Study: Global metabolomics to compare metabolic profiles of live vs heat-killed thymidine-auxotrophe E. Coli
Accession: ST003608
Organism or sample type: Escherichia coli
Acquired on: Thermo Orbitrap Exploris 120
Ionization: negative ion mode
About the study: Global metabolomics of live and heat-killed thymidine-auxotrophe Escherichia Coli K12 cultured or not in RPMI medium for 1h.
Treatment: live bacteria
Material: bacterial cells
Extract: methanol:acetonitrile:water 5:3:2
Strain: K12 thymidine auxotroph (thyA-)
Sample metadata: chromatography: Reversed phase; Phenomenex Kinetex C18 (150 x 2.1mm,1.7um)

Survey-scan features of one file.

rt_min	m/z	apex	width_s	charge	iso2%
0.58	160.842	1.0e6	2	-	-
0.58	153.869	9.0e5	3	-	-
0.58	162.839	8.9e5	2	-	-
0.58	167.834	8.8e5	2	-	-
0.59	136.892	4.9e6	1	-	-
0.59	249.055	2.5e6	2	1	6
0.59	135.895	1.7e6	3	1	37
0.59	362.051	1.6e6	2	1	-
0.59	197.808	1.6e6	2	-	-
0.59	191.056	1.4e6	1	1	-
0.59	128.035	1.2e6	2	1	-
0.59	195.811	1.1e6	2	-	-
0.59	199.805	7.9e5	2	-	-
0.59	306.077	7.5e7	1	1	5
0.59	545.058	7.6e6	1	1	5
0.59	404.053	3.8e6	1	1	-
0.59	307.034	3.3e6	1	1	-
0.59	202.079	3.0e6	62	-	-
0.59	78.919	1.3e6	14	-	-
0.59	492.070	1.3e6	1	-	-
0.59	269.070	9.9e5	2	-	-
0.59	474.059	9.2e5	1	-	-
0.60	145.963	2.4e6	3	-	-
0.60	87.009	1.1e6	2	-	-
0.60	288.120	4.8e6	1	1	-
0.60	426.035	1.2e6	1	-	-
0.60	160.062	8.1e5	1	-	-
0.60	141.017	1.2e7	1	-	-
0.60	127.001	7.4e6	1	-	-
0.60	92.928	5.1e6	1	-	-
0.60	382.550	5.0e6	1	2	-
0.60	328.059	3.9e6	1	1	4
0.60	94.925	3.3e6	1	-	-
0.60	154.928	1.7e6	1	-	-
0.60	386.017	1.3e6	1	-	-
0.61	116.972	3.7e6	1	1	43
0.61	393.541	1.2e6	1	2	-
0.61	268.086	9.4e5	1	-	-
0.61	164.957	7.6e5	4	-	-
0.61	104.954	1.1e6	2	-	-
0.61	178.973	1.1e6	3	-	-
0.62	348.966	1.3e6	2	1	29
0.62	362.982	1.3e6	2	1	28
0.62	280.979	1.1e6	2	-	-
0.62	266.963	9.1e5	2	-	-
0.62	430.969	7.6e5	2	-	-
0.62	141.017	4.2e7	2	1	1
0.62	127.001	2.6e7	1	1	1
0.62	305.023	9.6e6	2	1	1
0.62	291.007	8.2e6	2	1	1
0.62	373.010	7.4e6	2	1	3
0.62	112.986	7.4e6	2	-	-
0.62	387.026	6.7e6	2	1	2
0.62	223.020	4.8e6	2	1	-
0.62	455.014	4.1e6	2	1	4
0.62	358.995	3.9e6	2	1	-
0.62	276.992	3.9e6	2	1	-
0.62	209.004	3.3e6	2	1	-
0.62	469.029	3.2e6	2	1	-
0.62	346.056	2.6e6	1	1	-
0.62	537.017	2.3e6	1	1	-
0.62	440.998	2.2e6	2	1	5
0.62	470.988	1.8e6	1	1	5
0.62	551.032	1.7e6	1	1	-
0.62	523.001	1.5e6	1	1	-
0.62	619.020	1.3e6	1	1	-
0.62	344.979	1.3e6	2	1	-
0.62	374.969	1.1e6	2	1	-
0.62	194.989	1.1e6	5	-	-
0.62	262.976	9.9e5	5	-	-
0.62	634.994	9.7e5	1	1	-
0.62	605.004	9.0e5	1	1	-
0.62	633.036	8.1e5	1	1	-
0.62	426.982	8.1e5	2	1	-
0.63	388.984	2.3e6	2	1	7
0.63	403.000	2.2e6	2	1	6
0.63	320.997	1.6e6	2	1	11
0.63	552.991	1.3e6	1	1	-
0.63	306.981	1.3e6	2	-	-
0.63	485.003	1.3e6	1	1	7
0.63	456.972	1.1e6	2	1	-
0.63	567.006	1.0e6	1	1	-
0.63	538.975	9.9e5	2	1	-
0.63	156.991	1.9e6	6	1	8
0.63	142.975	9.9e5	4	-	-
0.64	127.001	2.3e7	5	-	-
0.64	662.102	2.6e6	1	1	-
0.65	112.986	6.0e6	1	-	-
0.66	403.556	2.6e6	1	2	-
0.66	151.026	1.2e6	1	-	-
0.66	116.972	9.9e5	1	-	-
0.66	135.031	7.6e5	1	-	-
0.67	141.017	2.6e7	5	-	-
0.67	223.020	1.9e6	2	-	-
0.68	112.986	6.6e6	2	-	-
0.68	145.963	2.0e6	17	-	-
0.70	127.001	1.2e7	2	-	-
0.70	96.970	1.3e6	4	-	-
0.72	112.986	5.0e6	2	-	-
0.74	116.929	1.3e6	2	-	-
